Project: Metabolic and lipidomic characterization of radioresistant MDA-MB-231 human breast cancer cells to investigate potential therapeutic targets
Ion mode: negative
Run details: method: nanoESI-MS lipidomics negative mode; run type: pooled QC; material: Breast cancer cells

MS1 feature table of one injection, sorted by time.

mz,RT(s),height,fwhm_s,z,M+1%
861.6,8,3.6e3,3,1,55
722.5,8,3.4e3,5,-,-
552.1,8,3.2e3,6,-,-
1014.4,8,2.2e3,10,-,-
748.6,8,5.9e3,10,1,47
615.6,8,4.9e3,3,-,-
759.1,8,4.2e3,13,-,-
581.9,8,3.7e3,2,-,-
774.5,8,3.2e3,6,-,-
1063.8,8,2.8e3,7,-,-
838.4,8,2.7e3,5,-,-
718.6,8,5.3e3,4,-,-
607.6,8,4.3e3,3,-,-
551.1,8,3.1e3,10,-,-
579.8,8,2.4e3,3,-,-
568.9,8,2.4e3,2,-,-
1012.4,8,2.3e3,6,-,-
557.0,8,5.0e3,7,-,-
863.6,8,4.8e3,4,-,-
509.3,8,4.6e3,3,-,-
750.5,8,4.0e3,4,-,-
783.9,8,4.0e3,6,-,-
533.6,8,2.2e3,1,-,-
776.2,8,2.2e3,1,-,-
609.8,8,4.9e3,3,-,-
790.5,8,4.6e3,4,1,58
557.3,8,3.2e3,3,-,-
834.4,8,3.1e3,6,-,-
832.1,8,2.7e3,6,-,-
883.5,8,2.6e3,10,-,-
580.2,8,4.6e3,7,-,-
774.7,8,2.8e3,1,-,-
863.7,8,4.3e3,1,-,-
632.3,8,3.3e3,3,-,-
819.6,8,3.1e3,2,-,-
1062.7,8,2.8e3,3,-,-
1063.4,8,2.7e3,5,-,-
595.2,8,6.0e3,5,-,-
597.3,8,4.2e3,2,-,-
833.1,8,3.0e3,7,-,-
